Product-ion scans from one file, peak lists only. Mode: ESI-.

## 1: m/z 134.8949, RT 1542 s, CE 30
               Mass  Relative intensity
=======================================
            92.0253                   2
            99.9257                  17
           134.8946                 100

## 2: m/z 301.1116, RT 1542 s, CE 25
               Mass  Relative intensity
=======================================
            79.9565                   1
            80.9643                   1
            96.9213                   1
           104.9529                   1
           112.9845                   1
           116.9275                   1
           126.9043                   2
           147.0918                   1
           164.8383                   1
           164.9264                   1
           221.1542                   2
           301.1112                 100

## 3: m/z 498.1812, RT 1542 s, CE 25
               Mass  Relative intensity
=======================================
            61.9880                   2
            92.9276                   2
           119.9468                   8
           121.9438                   1
           125.8730                  31
           146.9657                   5
           177.9053                   2
           200.9545                   3
           208.8248                   2
           235.8641                   2
           254.8275                   1
           293.8229                   2
           296.7951                   1
           418.2129                  26
           450.2028                   2
           453.1817                 100
           454.1849                   2
           498.1797                  30

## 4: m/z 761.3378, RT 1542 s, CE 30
               Mass  Relative intensity
=======================================
           152.9942                   2
           281.2471                   1
           283.2625                   1
           369.1728                 100
           370.1761                  13
           489.1223                   1
           628.5226                   7
           629.5216                   3
           761.3364                  12

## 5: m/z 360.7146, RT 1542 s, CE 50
               Mass  Relative intensity
=======================================
           126.9041                 100
           360.7141                  27

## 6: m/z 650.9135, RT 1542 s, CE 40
               Mass  Relative intensity
=======================================
            61.9881                   1
           119.9468                   2
           134.9873                   9
           136.9599                   4
           146.9657                   2
           174.8673                   1
           184.9842                   4
           200.9549                   3
           202.9518                 100

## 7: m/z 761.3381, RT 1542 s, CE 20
               Mass  Relative intensity
=======================================
           131.0340                   1
           281.2465                   1
           303.2305                   3
           369.1728                  39
           370.1762                   5
           435.2502                   1
           627.5196                   2
           628.5234                  11
           629.5251                   1
           761.3365                 100

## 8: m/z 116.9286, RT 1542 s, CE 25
               Mass  Relative intensity
=======================================
            73.0294                   1
            99.9257                  45
           116.9284                 100

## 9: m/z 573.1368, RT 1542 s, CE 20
               Mass  Relative intensity
=======================================
           369.1733                  45
           370.1767                   7
           437.1608                 100
           438.1641                  17
           505.1486                   2

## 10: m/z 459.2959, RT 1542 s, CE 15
               Mass  Relative intensity
=======================================
           119.9469                   3
           129.9757                   1
           146.9659                   1
           187.9344                   1
           197.9632                   1
           238.9316                   1
           254.8278                   1
           255.9220                   2
           322.8156                   1
           323.9096                   1
           390.8029                   1
           459.2941                 100

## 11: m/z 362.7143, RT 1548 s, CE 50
               Mass  Relative intensity
=======================================
           126.9041                 100
           255.2324                   3
           362.7138                  56

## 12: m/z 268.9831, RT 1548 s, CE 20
               Mass  Relative intensity
=======================================
           118.9919                  35
           119.9953                   1
           126.9044                   3
           246.9809                   2
           268.9827                 100

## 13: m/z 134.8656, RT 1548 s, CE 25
               Mass  Relative intensity
=======================================
           134.8653                 100
           134.8941                   4
           135.0450                   3

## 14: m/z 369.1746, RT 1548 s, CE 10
               Mass  Relative intensity
=======================================
           368.9774                   3
           369.1742                 100

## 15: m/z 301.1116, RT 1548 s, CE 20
               Mass  Relative intensity
=======================================
            96.9212                   1
           104.9529                   1
           112.9845                   1
           126.9043                   2
           164.8382                   1
           164.9264                   1
           301.1112                 100

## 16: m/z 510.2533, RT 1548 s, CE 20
               Mass  Relative intensity
=======================================
            96.9587                   1
           102.9557                   3
           112.9842                   1
           116.9271                   1
           170.9428                   1
           238.9308                   5
           248.9593                   1
           306.9184                   3
           369.1734                   1
           510.2524                 100

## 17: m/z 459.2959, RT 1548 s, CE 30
               Mass  Relative intensity
=======================================
            61.9882                   1
           102.9566                   1
           119.9469                   6
           129.9757                   2
           146.9658                   1
           196.8691                   1
           238.8358                   1
           254.8280                   2
           264.8566                   1
           459.2942                 100

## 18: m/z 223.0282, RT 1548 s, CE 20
               Mass  Relative intensity
=======================================
           156.0561                   1
           199.8505                   1
           223.0280                 100

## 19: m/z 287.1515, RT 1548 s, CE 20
               Mass  Relative intensity
=======================================
            68.9951                   8
            92.9274                  33
           102.9559                   3
           112.9849                  36
           113.9881                   2
           133.0765                 100
           134.0798                   6
           150.8859                   2
           174.8634                   2
           207.0659                   8
           207.0810                   2
           207.1025                   2
           229.0532                   3
           241.1456                  67
           242.1490                   7

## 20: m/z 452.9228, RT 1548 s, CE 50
               Mass  Relative intensity
=======================================
            78.9577                   3
            96.9590                  34
           112.9844                 100
           116.9271                   4
           126.9037                   6
           128.9271                   3
           369.1734                  39

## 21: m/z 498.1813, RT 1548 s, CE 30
               Mass  Relative intensity
=======================================
           119.9468                   2
           125.8731                  28
           418.2130                  27
           450.2032                   3
           453.1820                 100
           454.1845                   3
           498.1797                   4

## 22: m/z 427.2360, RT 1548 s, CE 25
               Mass  Relative intensity
=======================================
            61.9880                   1
            94.9246                   1
           100.9335                   3
           112.9851                   1
           116.9283                   2
           119.9465                   1
           129.0238                   2
           144.9230                   1
           146.9658                   2
           158.9571                   1
           173.9445                   2
           174.9523                   6
           177.9391                   1
           206.8978                   2
           223.8882                   5
           256.8249                   1
           274.8855                   1
           291.8756                   5
           300.8104                   2
           409.2235                   2
           412.2108                   2
           427.2343                 100

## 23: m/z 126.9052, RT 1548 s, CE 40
               Mass  Relative intensity
=======================================
            82.9439                   1
           126.9049                 100

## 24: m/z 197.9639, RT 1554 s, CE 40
               Mass  Relative intensity
=======================================
            61.9882                 100
            68.9956                  28
            74.0245                   3
            97.9311                   1
            99.9255                   2
           100.9332                   1
           103.9764                  10
           112.9854                   6
           160.8418                   1
           162.8389                   5

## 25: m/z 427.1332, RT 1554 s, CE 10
               Mass  Relative intensity
=======================================
           268.9826                   1
           312.9727                   1
           369.1740                   2
           427.1327                 100

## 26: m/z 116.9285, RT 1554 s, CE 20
               Mass  Relative intensity
=======================================
            73.0293                   1
            99.9257                  13
           116.9284                 100

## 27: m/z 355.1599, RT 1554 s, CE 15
               Mass  Relative intensity
=======================================
            92.9279                   1
           116.9284                   2
           218.8741                   1
           311.1686                   1
           355.1585                 100

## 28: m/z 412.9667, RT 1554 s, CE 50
               Mass  Relative intensity
=======================================
            74.0234                   1
            79.9564                  39
            80.9639                  10
            92.9268                  13
            96.9591                  82
            99.9244                   2
           107.0493                 100
           108.0524                   3
           118.9230                  20
           118.9916                  36
           123.0439                  13
           126.9036                   6
           128.9272                   3
           168.9885                  41
           178.9095                   1
           187.0062                  75
           194.0814                  72
           195.0844                   9
           205.1590                  71
           206.1622                   9
           208.8238                   4
           218.9850                   3

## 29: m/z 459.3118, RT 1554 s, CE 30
               Mass  Relative intensity
=======================================
           102.9554                   6
           112.9843                   4
           140.8858                   2
           174.9550                   1
           187.0059                   7
           196.8682                   2
           197.1533                   4
           225.1485                   4
           233.1538                   7
           249.1489                 100
           250.1522                  11
           254.8271                   3
           261.1474                   1
           263.1647                   6
           311.1683                   3
           414.1889                   6
           416.2049                   1
           459.3124                  86

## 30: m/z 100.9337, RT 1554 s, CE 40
               Mass  Relative intensity
=======================================
            83.9308                 100
           100.9335                  44

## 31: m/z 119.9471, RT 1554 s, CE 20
               Mass  Relative intensity
=======================================
            59.0135                   2
            61.9882                 100
            75.0086                   5
            89.9255                   4
            91.9311                   1
            92.0266                   2
           119.9468                   3

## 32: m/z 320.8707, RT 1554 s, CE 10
               Mass  Relative intensity
=======================================
           116.9277                   3
           131.0358                   4
           138.8899                   9
           140.9054                   4
           184.8957                  20
           184.9154                   5
           252.8830                   6
           274.8849                   2
           320.8702                 100

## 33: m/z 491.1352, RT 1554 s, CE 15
               Mass  Relative intensity
=======================================
            92.9276                   4
           102.9564                   3
           112.9851                   4
           118.9241                  11
           119.9465                   4
           144.9231                   2
           146.9655                   5
           212.9108                   4
           218.8747                   9
           219.8724                   3
           228.9034                   9
           229.9010                   2
           286.8618                  31
           295.8195                   2
           296.7945                   2
           296.8908                   9
           297.8169                   2
           354.8281                   3
           354.8494                   5
           355.1585                 100
           397.1467                  68
           491.1331                  28

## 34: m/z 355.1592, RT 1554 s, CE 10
               Mass  Relative intensity
=======================================
           112.9851                   1
           355.1584                 100

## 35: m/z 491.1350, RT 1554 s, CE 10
               Mass  Relative intensity
=======================================
           119.9466                   2
           144.9231                   2
           146.9656                   2
           212.9105                   2
           218.8741                   2
           219.8720                   2
           228.9031                   2
           229.9006                   2
           286.8617                  13
           296.8901                   4
           354.8283                   4
           354.8492                  11
           355.1585                  31
           355.9589                   1
           364.8781                   4
           397.1466                  31
           422.7399                   1
           422.8126                   1
           422.8383                   4
           491.1333                 100

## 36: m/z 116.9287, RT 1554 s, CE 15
               Mass  Relative intensity
=======================================
            73.0294                   1
            99.9258                   3
           116.9285                 100

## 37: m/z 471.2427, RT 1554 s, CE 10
               Mass  Relative intensity
=======================================
           312.9724                   1
           471.2420                 100

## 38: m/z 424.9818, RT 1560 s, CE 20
               Mass  Relative intensity
=======================================
           230.0117                   1
           404.9749                   5
           424.9811                 100

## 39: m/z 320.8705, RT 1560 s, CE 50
               Mass  Relative intensity
=======================================
            78.9579                   5
            79.9564                   6
            94.8993                   3
            96.9593                  26
           110.8946                   1
           116.9276                   9
           121.0651                  12
           122.9062                   1
           123.0076                   1
           126.9042                  10
           131.0355                 100
           132.0385                   6
           138.8899                  24
           145.0609                   1
           225.9548                   3

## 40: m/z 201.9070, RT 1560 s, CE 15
               Mass  Relative intensity
=======================================
            57.9755                   3
           116.9284                 100
           201.9061                   2

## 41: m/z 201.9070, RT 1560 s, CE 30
               Mass  Relative intensity
=======================================
            57.9755                   8
            61.9882                   2
            99.9257                   5
           100.9258                   3
           116.9284                 100

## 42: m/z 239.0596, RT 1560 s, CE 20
               Mass  Relative intensity
=======================================
            91.0215                   4
           102.9562                   6
           223.0279                 100
           224.0278                  14

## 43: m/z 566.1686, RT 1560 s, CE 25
               Mass  Relative intensity
=======================================
            61.9881                   2
           112.9851                   5
           119.9465                   4
           146.9656                   5
           160.8418                   4
           162.8390                   2
           177.9054                   1
           187.8608                   2
           226.9084                   1
           311.8433                   3
           380.8284                   2
           472.1805                  28
           566.1671                 100

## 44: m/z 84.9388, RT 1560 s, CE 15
               Mass  Relative intensity
=======================================
            57.0342                   1
            84.9385                 100

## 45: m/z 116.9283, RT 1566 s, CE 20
               Mass  Relative intensity
=======================================
            90.0094                   1
            99.9255                  10
           116.9282                 100

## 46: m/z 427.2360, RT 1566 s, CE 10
               Mass  Relative intensity
=======================================
           144.9231                   1
           146.9658                   2
           201.9061                   2
           274.8855                   1
           290.8560                   2
           290.9488                   1
           291.8755                   3
           341.8028                   2
           342.8729                   1
           358.7702                   1
           359.8621                   5
           427.2344                 100

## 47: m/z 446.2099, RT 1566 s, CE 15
               Mass  Relative intensity
=======================================
           119.9464                   1
           146.9654                   2
           174.0017                   1
           174.8677                   3
           310.8423                   2
           446.2083                 100

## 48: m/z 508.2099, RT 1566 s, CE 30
               Mass  Relative intensity
=======================================
            91.9120                   6
           119.9469                   2
           135.9019                  23
           384.2520                   7
           418.2131                  66
           419.2208                 100
           420.2246                   2
           428.2418                   4
           450.2031                   6
           463.2108                  59
           464.2127                   2
           508.2084                   3

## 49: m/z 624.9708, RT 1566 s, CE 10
               Mass  Relative intensity
=======================================
           624.9688                 100
           625.4462                   1

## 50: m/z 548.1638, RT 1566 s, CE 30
               Mass  Relative intensity
=======================================
            61.9881                   2
            92.9278                   2
           119.9468                   2
           129.9756                   2
           146.9658                   2
           160.8418                   1
           163.9287                   1
           191.8573                   1
           197.8897                   2
           207.9187                   6
           208.8248                   1
           218.8746                   1
           219.8456                 100
           420.2240                   2
           459.2355                   1
           512.1854                  11

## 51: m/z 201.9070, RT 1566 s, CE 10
               Mass  Relative intensity
=======================================
            57.9755                   2
           116.9284                 100
           201.9062                  12

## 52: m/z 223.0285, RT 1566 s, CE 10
               Mass  Relative intensity
=======================================
           154.9902                   2
           156.0566                   1
           223.0283                 100

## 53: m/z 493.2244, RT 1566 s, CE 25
               Mass  Relative intensity
=======================================
            94.9237                   1
           220.8700                   2
           288.8577                   1
           425.1994                   1
           493.2236                 100

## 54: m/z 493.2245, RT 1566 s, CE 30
               Mass  Relative intensity
=======================================
            92.9266                   1
            94.9236                   2
            96.9587                   1
           187.0057                   1
           220.8699                   1
           425.1993                   1
           493.2236                 100

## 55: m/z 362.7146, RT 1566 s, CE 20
               Mass  Relative intensity
=======================================
           126.9042                   1
           362.7139                 100

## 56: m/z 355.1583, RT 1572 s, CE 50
               Mass  Relative intensity
=======================================
            68.9949                   3
            83.9300                   3
            84.9378                  21
            85.9380                   2
            99.9249                  19
           100.9328                  26
           101.9329                   2
           112.9847                   1
           116.9277                 100
           117.9278                   8
           127.9563                   1
           225.2218                   2

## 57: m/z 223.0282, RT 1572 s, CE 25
               Mass  Relative intensity
=======================================
            93.0007                   1
           149.0089                   1
           156.0561                   2
           206.9965                   1
           223.0279                 100

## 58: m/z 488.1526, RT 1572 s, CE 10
               Mass  Relative intensity
=======================================
           146.9655                   1
           419.8181                   1
           488.1509                 100

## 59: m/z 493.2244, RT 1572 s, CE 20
               Mass  Relative intensity
=======================================
           220.8700                   1
           288.8575                   2
           425.1996                   1
           493.2235                 100

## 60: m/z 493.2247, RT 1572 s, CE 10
               Mass  Relative intensity
=======================================
           288.8580                   1
           356.8454                   1
           493.2238                 100

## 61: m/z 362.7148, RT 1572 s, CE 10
               Mass  Relative intensity
=======================================
           362.7142                 100
           362.8747                   1

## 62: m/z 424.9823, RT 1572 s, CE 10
               Mass  Relative intensity
=======================================
           288.8578                   1
           356.8241                   1
           357.8777                   1
           424.9817                 100

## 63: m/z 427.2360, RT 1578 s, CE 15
               Mass  Relative intensity
=======================================
           112.9852                   1
           116.9281                   1
           129.0236                   1
           144.9231                   1
           146.9659                   2
           201.9061                   2
           222.8681                   1
           256.8248                   1
           274.8856                   2
           290.8560                   1
           291.8755                   7
           341.8026                   1
           358.7693                   1
           359.8623                   2
           427.2344                 100

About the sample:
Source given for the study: Homo sapiens
Title: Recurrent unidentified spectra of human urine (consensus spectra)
